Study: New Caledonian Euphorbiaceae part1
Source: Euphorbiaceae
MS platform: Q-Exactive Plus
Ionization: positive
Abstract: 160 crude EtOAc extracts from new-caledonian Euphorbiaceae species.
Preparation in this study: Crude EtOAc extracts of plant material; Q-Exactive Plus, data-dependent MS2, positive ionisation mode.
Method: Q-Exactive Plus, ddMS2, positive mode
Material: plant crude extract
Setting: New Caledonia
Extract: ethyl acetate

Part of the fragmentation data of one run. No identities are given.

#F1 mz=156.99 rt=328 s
74.938 / 33
92.948 / 10
97.008 / 5
106.992 / 11
115.964 / 100
125.003 / 14
133.975 / 21

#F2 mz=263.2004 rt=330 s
55.055 / 12
57.071 / 11
67.055 / 29
69.070 / 17
71.086 / 100
79.055 / 33
81.070 / 53
83.086 / 13
91.055 / 20
93.070 / 45
95.086 / 60
99.081 / 58
105.070 / 19
107.086 / 43
109.101 / 31
119.085 / 18
121.101 / 36
123.081 / 14
123.117 / 15
133.101 / 16
135.117 / 34
136.112 / 9
137.096 / 6
137.132 / 5
145.101 / 6
147.117 / 23
149.096 / 6
149.132 / 5
151.111 / 13
163.112 / 11
164.107 / 12
165.128 / 23
207.113 / 14
245.189 / 5
245.226 / 6
263.201 / 24

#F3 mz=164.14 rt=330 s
72.938 / 17
90.948 / 8
107.049 / 3
113.964 / 67
131.974 / 16
164.143 / 100

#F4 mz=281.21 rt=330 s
55.055 / 27
57.070 / 26
67.055 / 51
69.070 / 59
71.086 / 100
79.055 / 9
81.070 / 49
82.074 / 9
83.049 / 5
83.086 / 38
85.102 / 6
91.054 / 17
93.070 / 21
95.086 / 52
96.089 / 9
97.065 / 5
97.101 / 26
99.081 / 43
105.070 / 9
107.049 / 9
107.086 / 17
109.101 / 34
111.117 / 5
119.086 / 7
121.101 / 23
123.080 / 6
123.117 / 16
133.101 / 10
135.117 / 15
145.101 / 6
147.116 / 7
149.132 / 6
151.111 / 9
161.131 / 6
163.111 / 5
165.127 / 7

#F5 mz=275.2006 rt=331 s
55.055 / 25
57.034 / 9
65.891 / 8
67.055 / 30
69.070 / 23
79.055 / 25
81.070 / 45
83.086 / 18
91.055 / 45
93.070 / 35
95.086 / 32
105.070 / 76
107.049 / 9
107.086 / 40
109.065 / 10
109.102 / 14
117.070 / 13
119.086 / 90
121.101 / 22
123.081 / 5
131.086 / 34
133.101 / 100
135.080 / 8
135.117 / 12
145.101 / 27
147.117 / 77
149.096 / 15
159.117 / 31
161.133 / 22
163.112 / 10
171.116 / 8
173.133 / 10
183.117 / 7
197.131 / 8
257.190 / 16
275.200 / 100

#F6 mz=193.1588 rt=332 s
55.055 / 8
64.010 / 15
67.055 / 5
69.070 / 28
71.050 / 20
79.055 / 5
81.070 / 21
83.086 / 6
85.065 / 19
93.070 / 30
95.049 / 30
95.086 / 26
97.102 / 14
99.081 / 7
105.070 / 12
107.086 / 42
107.960 / 4
109.065 / 100
109.101 / 24
111.080 / 10
111.117 / 5
119.086 / 38
121.101 / 13
123.080 / 10
123.117 / 31
133.101 / 32
135.117 / 73
137.096 / 27
147.117 / 8
149.133 / 12
151.111 / 10
175.148 / 67
193.159 / 79

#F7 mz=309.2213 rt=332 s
55.055 / 15
67.055 / 17
69.070 / 23
79.055 / 21
81.070 / 43
83.086 / 14
91.055 / 14
93.070 / 45
95.050 / 41
95.086 / 40
97.065 / 14
105.070 / 47
107.086 / 27
109.065 / 18
109.101 / 21
119.086 / 50
121.101 / 100
123.117 / 8
131.086 / 36
133.101 / 32
135.117 / 16
143.086 / 19
145.101 / 52
147.117 / 20
157.101 / 33
159.117 / 36
169.101 / 14
171.117 / 19
173.132 / 20
183.117 / 15
185.133 / 14
187.148 / 20
197.133 / 17
211.148 / 15
291.209 / 8
309.221 / 43

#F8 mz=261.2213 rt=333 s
55.055 / 21
57.070 / 17
67.055 / 15
69.070 / 57
71.049 / 17
79.055 / 8
81.070 / 63
83.086 / 21
85.065 / 16
93.070 / 47
95.086 / 82
97.101 / 27
99.081 / 23
105.070 / 41
107.086 / 69
109.101 / 58
119.085 / 48
121.101 / 91
123.117 / 16
131.086 / 19
133.101 / 47
135.117 / 70
145.101 / 35
147.117 / 100
149.133 / 37
159.117 / 39
161.132 / 59
163.148 / 16
173.132 / 41
175.148 / 18
187.148 / 56
201.164 / 26
203.179 / 90
204.138 / 17
243.211 / 51
261.221 / 27

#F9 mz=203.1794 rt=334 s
55.055 / 4
64.049 / 19
64.053 / 13
67.055 / 3
69.070 / 12
81.070 / 31
83.086 / 3
84.960 / 23
91.055 / 5
93.070 / 10
95.086 / 43
105.070 / 30
107.086 / 29
109.101 / 35
116.952 / 4
119.086 / 36
121.101 / 20
123.117 / 4
133.101 / 38
135.117 / 4
145.101 / 10
147.117 / 77
159.116 / 3
161.096 / 5
161.132 / 26
175.148 / 12
180.984 / 4
185.133 / 3
203.179 / 100

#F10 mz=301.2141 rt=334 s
50.951 / 9
57.071 / 9
70.932 / 8
81.070 / 11
95.086 / 18
104.070 / 10
105.070 / 8
116.010 / 8
121.101 / 15
131.086 / 11
145.101 / 17
159.118 / 8
175.110 / 8
187.112 / 19
197.132 / 9
268.331 / 10
301.214 / 100

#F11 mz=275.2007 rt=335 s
55.055 / 19
67.055 / 35
69.070 / 24
79.055 / 31
81.070 / 39
83.086 / 16
91.055 / 48
93.070 / 36
95.086 / 29
97.065 / 12
105.070 / 70
107.049 / 16
107.086 / 42
109.065 / 8
109.101 / 24
117.070 / 13
119.085 / 71
121.101 / 22
131.085 / 23
133.101 / 100
135.080 / 12
135.117 / 12
137.096 / 10
145.101 / 27
147.117 / 70
149.096 / 29
159.117 / 27
161.133 / 21
163.112 / 11
173.132 / 14
175.111 / 7
177.127 / 9
229.194 / 8
239.179 / 8
257.190 / 10
275.200 / 91

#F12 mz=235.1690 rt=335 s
57.070 / 35
79.055 / 2
81.070 / 3
93.070 / 6
95.086 / 3
105.070 / 3
107.085 / 5
109.101 / 3
119.085 / 3
121.101 / 4
175.148 / 2
179.106 / 41
180.110 / 3
189.163 / 3
235.169 / 100

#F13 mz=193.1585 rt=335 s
55.055 / 4
66.035 / 8
67.055 / 5
69.070 / 27
71.050 / 18
81.070 / 19
83.086 / 5
85.065 / 15
91.054 / 5
93.070 / 31
95.049 / 31
95.086 / 31
97.101 / 15
105.070 / 16
107.086 / 48
107.960 / 10
109.065 / 100
109.101 / 22
111.080 / 9
119.086 / 34
121.101 / 16
123.081 / 11
123.117 / 37
133.064 / 6
133.101 / 43
135.044 / 6
135.117 / 67
137.096 / 28
147.117 / 9
149.132 / 16
151.112 / 12
175.148 / 63
193.158 / 84

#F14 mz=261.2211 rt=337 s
55.055 / 9
57.071 / 12
67.055 / 10
69.070 / 51
71.050 / 8
79.055 / 29
81.070 / 54
83.086 / 19
85.065 / 10
93.070 / 69
95.086 / 72
97.102 / 11
99.081 / 8
105.070 / 40
107.086 / 86
109.101 / 75
111.117 / 33
119.086 / 51
121.101 / 81
123.117 / 10
131.086 / 19
133.101 / 47
135.117 / 75
145.101 / 50
147.117 / 80
149.133 / 31
159.117 / 38
161.133 / 59
163.148 / 10
173.133 / 41
175.148 / 23
187.148 / 48
201.164 / 42
203.179 / 100
243.211 / 76
261.221 / 36

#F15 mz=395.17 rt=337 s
81.070 / 4
98.097 / 100
182.154 / 18
311.117 / 50

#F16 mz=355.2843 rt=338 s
55.055 / 17
57.034 / 6
57.070 / 19
67.055 / 55
69.070 / 38
71.086 / 5
79.055 / 18
81.070 / 95
83.086 / 37
91.055 / 15
93.070 / 30
95.086 / 100
97.065 / 14
97.102 / 25
99.081 / 6
105.070 / 7
107.086 / 27
109.101 / 53
111.117 / 7
119.086 / 24
121.102 / 49
123.117 / 35
133.101 / 23
135.117 / 28
137.132 / 14
147.116 / 20
149.132 / 20
161.132 / 18
163.148 / 25
175.148 / 16
189.164 / 6
245.227 / 27
263.237 / 19
308.898 / 15
337.272 / 5

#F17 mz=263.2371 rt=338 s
55.055 / 6
57.071 / 17
67.055 / 63
69.071 / 22
71.086 / 13
79.055 / 14
81.070 / 93
83.086 / 21
85.065 / 7
85.102 / 5
91.055 / 12
93.070 / 28
95.086 / 100
97.065 / 10
97.101 / 11
99.081 / 6
105.070 / 11
107.086 / 22
109.101 / 56
111.081 / 8
119.086 / 16
121.101 / 25
123.117 / 28
133.101 / 26
135.117 / 19
137.132 / 12
147.117 / 19
149.133 / 9
151.148 / 9
161.133 / 17
163.148 / 11
165.163 / 11
175.148 / 9
189.164 / 6
245.226 / 22
263.237 / 24

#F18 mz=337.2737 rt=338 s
55.055 / 27
57.034 / 27
57.070 / 11
67.055 / 70
69.070 / 55
79.055 / 13
81.070 / 100
83.086 / 44
91.055 / 10
93.070 / 22
95.086 / 96
97.065 / 6
97.102 / 24
105.070 / 8
107.086 / 22
109.101 / 55
111.117 / 7
117.070 / 15
119.086 / 12
121.101 / 18
123.117 / 28
129.070 / 7
131.085 / 12
133.101 / 15
135.117 / 13
137.133 / 8
143.086 / 9
147.116 / 11
149.132 / 6
161.132 / 10
163.148 / 6
197.133 / 7
211.148 / 8
263.237 / 8
337.276 / 12

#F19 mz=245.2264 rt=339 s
55.055 / 8
57.070 / 13
67.055 / 37
69.071 / 23
79.055 / 20
81.070 / 50
83.086 / 9
85.102 / 4
91.055 / 29
93.070 / 38
95.086 / 51
97.102 / 5
105.070 / 23
107.086 / 41
109.101 / 27
118.967 / 5
119.086 / 44
121.101 / 58
123.117 / 11
131.086 / 4
133.101 / 68
135.117 / 28
137.132 / 10
147.117 / 55
148.120 / 3
149.132 / 26
161.133 / 82
163.148 / 32
175.148 / 43
177.164 / 3
189.164 / 11
203.179 / 6
217.194 / 4
245.226 / 100

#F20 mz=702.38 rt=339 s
539.319 / 100
540.323 / 48
702.376 / 53

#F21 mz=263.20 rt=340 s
55.055 / 14
57.071 / 19
67.055 / 63
69.070 / 27
71.086 / 15
79.055 / 19
81.034 / 9
81.070 / 100
83.086 / 19
85.065 / 4
91.055 / 23
93.070 / 35
95.049 / 7
95.086 / 79
97.065 / 10
97.102 / 9
105.070 / 28
107.086 / 24
109.101 / 45
119.086 / 39
121.101 / 26
123.081 / 4
123.117 / 25
133.101 / 58
135.117 / 23
137.132 / 11
147.117 / 35
149.132 / 13
151.148 / 7
161.133 / 26
163.148 / 8
165.164 / 8
175.148 / 12
217.195 / 29
245.226 / 17
263.201 / 8

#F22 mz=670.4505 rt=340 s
448.375 / 20
508.400 / 10
610.429 / 100
611.429 / 17
670.450 / 27

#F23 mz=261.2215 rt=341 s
55.055 / 17
57.071 / 12
67.055 / 37
69.070 / 30
79.055 / 44
81.070 / 62
83.086 / 16
91.055 / 22
93.070 / 94
95.086 / 63
97.102 / 12
99.081 / 11
105.070 / 35
107.086 / 73
109.101 / 37
117.070 / 13
119.086 / 30
121.101 / 67
123.117 / 11
131.086 / 48
133.101 / 34
135.117 / 66
145.101 / 40
147.117 / 42
149.132 / 38
159.117 / 37
161.133 / 37
163.148 / 24
173.133 / 42
175.148 / 14
187.148 / 30
201.164 / 21
203.180 / 20
217.196 / 13
243.211 / 100
261.221 / 58

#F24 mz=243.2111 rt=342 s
55.055 / 4
57.071 / 4
67.055 / 6
69.070 / 8
71.086 / 2
79.055 / 2
81.070 / 18
83.086 / 5
91.055 / 4
93.070 / 8
95.086 / 17
97.101 / 5
105.070 / 10
107.086 / 15
109.102 / 13
117.070 / 5
119.086 / 14
121.101 / 18
123.117 / 7
131.086 / 19
133.101 / 14
135.117 / 14
145.101 / 24
147.117 / 20
149.133 / 8
159.117 / 26
161.133 / 23
173.133 / 44
175.148 / 4
187.148 / 40
188.153 / 2
201.164 / 20
215.180 / 2
233.900 / 3
238.879 / 3
243.211 / 100

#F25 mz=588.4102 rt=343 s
334.246 / 2
361.258 / 1
379.267 / 1
390.238 / 1
447.331 / 7
448.333 / 3
474.343 / 2
475.345 / 2
503.322 / 1
560.415 / 15
561.418 / 11
562.419 / 1
570.399 / 1
588.410 / 100

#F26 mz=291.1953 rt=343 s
55.018 / 4
55.055 / 5
67.055 / 3
69.070 / 5
79.055 / 2
81.070 / 9
83.086 / 2
91.055 / 4
93.070 / 5
95.086 / 5
97.065 / 5
97.102 / 2
105.070 / 3
107.050 / 2
107.086 / 5
117.071 / 2
119.086 / 6
121.065 / 2
121.101 / 3
131.085 / 2
133.064 / 1
133.101 / 2
135.081 / 3
135.117 / 2
143.085 / 2
145.101 / 1
147.080 / 5
149.096 / 2
149.133 / 2
161.096 / 6
175.112 / 2
217.120 / 3
231.138 / 2
249.148 / 18
273.185 / 15
291.195 / 100

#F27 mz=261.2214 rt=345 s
55.055 / 14
57.071 / 12
67.055 / 50
69.070 / 26
79.055 / 56
81.070 / 69
83.086 / 17
85.065 / 15
91.054 / 20
93.070 / 100
95.086 / 73
99.081 / 12
105.070 / 27
107.086 / 76
109.102 / 41
117.070 / 12
119.086 / 41
121.101 / 79
123.117 / 16
131.086 / 33
133.101 / 34
135.117 / 66
145.102 / 41
147.117 / 41
149.132 / 46
159.117 / 31
161.132 / 33
163.148 / 36
173.132 / 39
175.148 / 13
177.164 / 13
187.148 / 36
201.164 / 16
203.180 / 21
243.211 / 97
261.221 / 64

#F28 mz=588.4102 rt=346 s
334.246 / 1
447.331 / 4
474.340 / 2
503.320 / 1
560.414 / 14
561.417 / 2
588.409 / 100

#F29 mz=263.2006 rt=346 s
57.071 / 5
67.055 / 16
69.071 / 9
71.050 / 6
79.055 / 7
81.070 / 33
83.086 / 6
85.065 / 5
93.070 / 22
95.086 / 100
105.070 / 11
107.086 / 26
109.065 / 9
109.101 / 16
119.086 / 9
121.101 / 27
123.081 / 100
123.117 / 6
125.096 / 9
131.086 / 6
133.101 / 15
135.117 / 13
137.096 / 19
139.112 / 5
147.117 / 10
149.096 / 6
149.132 / 5
151.112 / 8
161.133 / 6
171.117 / 5
175.148 / 6
187.148 / 18
227.180 / 7
245.190 / 5
245.226 / 5
263.201 / 5

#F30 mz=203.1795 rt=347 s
57.071 / 4
63.903 / 5
63.906 / 33
67.055 / 7
69.070 / 13
81.070 / 34
84.960 / 15
91.055 / 12
93.070 / 13
95.086 / 56
105.070 / 56
107.086 / 32
109.101 / 47
116.952 / 5
119.086 / 49
121.102 / 30
123.117 / 10
133.101 / 63
135.117 / 7
145.101 / 9
147.117 / 100
148.120 / 4
159.117 / 4
161.132 / 25
162.973 / 4
175.149 / 17
203.179 / 100

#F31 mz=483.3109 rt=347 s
55.055 / 11
69.070 / 6
81.070 / 7
83.050 / 100
93.071 / 6
95.086 / 9
105.070 / 6
107.086 / 10
109.101 / 11
119.086 / 21
121.101 / 46
123.117 / 4
133.101 / 18
135.117 / 12
143.086 / 4
145.101 / 8
147.117 / 6
157.101 / 5
159.117 / 8
161.132 / 7
171.117 / 4
173.132 / 5
183.117 / 5
185.096 / 4
187.111 / 7
187.148 / 4
201.127 / 11
201.164 / 4
217.123 / 5
229.122 / 12
247.133 / 6
349.216 / 6
367.227 / 4

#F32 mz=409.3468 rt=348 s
64.003 / 8
69.070 / 15
79.055 / 7
81.070 / 32
83.086 / 7
93.070 / 22
95.086 / 78
97.101 / 7
105.070 / 19
107.086 / 59
109.101 / 43
119.086 / 24
121.101 / 56
123.117 / 14
133.101 / 33
135.117 / 28
145.101 / 14
147.117 / 29
149.132 / 63
159.117 / 11
161.132 / 20
163.112 / 19
163.148 / 38
173.132 / 8
175.148 / 43
177.129 / 7
177.164 / 81
187.148 / 30
189.164 / 34
191.179 / 15
201.164 / 13
203.179 / 100
204.183 / 7
205.159 / 62
215.180 / 7
409.345 / 8

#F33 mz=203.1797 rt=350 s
55.055 / 4
57.071 / 4
67.055 / 7
69.071 / 13
81.071 / 25
83.086 / 5
84.960 / 5
91.055 / 10
93.070 / 11
95.086 / 48
105.070 / 62
107.086 / 26
109.102 / 43
119.086 / 39
121.102 / 18
123.117 / 11
133.102 / 53
135.117 / 7
147.117 / 94
148.120 / 5
161.133 / 27
175.149 / 16
203.180 / 100

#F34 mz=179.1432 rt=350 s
55.019 / 6
55.055 / 26
57.034 / 4
67.055 / 88
69.071 / 18
79.055 / 66
81.034 / 17
81.071 / 100
83.050 / 36
83.086 / 24
84.938 / 5
91.055 / 44
93.070 / 53
95.050 / 11
95.086 / 96
96.938 / 8
97.065 / 44
97.102 / 5
105.070 / 31
107.086 / 15
109.065 / 8
109.102 / 19
111.081 / 11
113.096 / 12
114.949 / 5
119.086 / 45
121.102 / 10
126.972 / 4
133.102 / 31
135.117 / 11
137.964 / 4
140.951 / 4
155.975 / 19
161.133 / 25
179.143 / 73

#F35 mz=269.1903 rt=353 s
55.055 / 11
63.959 / 6
83.086 / 11
145.065 / 6
157.065 / 23
171.080 / 14
185.096 / 7
199.112 / 96
200.115 / 6
213.128 / 29
214.135 / 5
215.143 / 7
227.143 / 12
228.151 / 4
254.166 / 4
269.190 / 100

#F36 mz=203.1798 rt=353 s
55.055 / 5
67.055 / 8
69.071 / 14
81.070 / 33
83.086 / 4
84.960 / 4
91.055 / 13
93.070 / 12
95.086 / 54
105.070 / 45
107.086 / 32
109.102 / 61
119.086 / 35
121.101 / 23
123.117 / 9
133.101 / 62
135.117 / 7
147.117 / 88
148.120 / 5
161.133 / 25
175.148 / 10
203.180 / 100

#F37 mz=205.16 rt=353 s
55.055 / 13
64.030 / 26
69.071 / 34
81.071 / 28
83.086 / 18
93.070 / 34
95.086 / 56
96.089 / 12
105.070 / 21
107.086 / 91
109.102 / 31
110.105 / 17
113.964 / 56
119.086 / 57
121.101 / 93
123.117 / 15
131.086 / 21
131.974 / 15
133.101 / 47
134.105 / 17
135.117 / 32
145.101 / 83
147.117 / 26
148.120 / 31
149.096 / 16
149.133 / 24
159.117 / 17
161.133 / 19
162.136 / 12
163.112 / 99
163.148 / 12
175.148 / 100
176.151 / 14
177.164 / 38
187.148 / 68
205.159 / 70

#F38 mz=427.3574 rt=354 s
55.055 / 11
63.997 / 22
64.001 / 19
67.055 / 11
69.071 / 27
79.055 / 6
81.070 / 45
83.086 / 13
93.070 / 29
95.086 / 100
105.070 / 20
107.086 / 67
109.101 / 74
119.086 / 44
121.101 / 64
123.117 / 30
131.086 / 11
133.101 / 43
135.117 / 51
145.102 / 20
147.117 / 46
149.133 / 36
159.117 / 19
161.133 / 46
163.148 / 36
173.133 / 12
175.148 / 55
177.164 / 36
185.133 / 10
187.148 / 17
189.164 / 29
191.180 / 11
201.164 / 18
203.180 / 45
205.158 / 23
215.180 / 12

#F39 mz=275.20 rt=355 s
69.070 / 7
93.070 / 5
95.086 / 5
105.070 / 4
107.086 / 5
109.101 / 6
111.081 / 20
119.085 / 6
121.101 / 6
123.080 / 7
131.085 / 7
133.101 / 6
135.080 / 17
145.101 / 5
147.116 / 9
159.117 / 8
171.117 / 10
181.122 / 5
191.143 / 100
192.146 / 5
199.147 / 5
275.199 / 7

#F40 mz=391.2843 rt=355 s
57.071 / 12
69.070 / 6
71.086 / 12
79.055 / 7
81.070 / 11
93.070 / 6
95.086 / 11
105.070 / 14
107.086 / 10
109.101 / 10
119.085 / 12
121.101 / 12
123.117 / 4
133.101 / 11
135.116 / 8
143.085 / 5
145.101 / 14
149.023 / 100
157.101 / 8
159.117 / 6
169.101 / 4
171.116 / 7
173.132 / 5
175.148 / 5
185.132 / 5
187.148 / 6
209.132 / 4
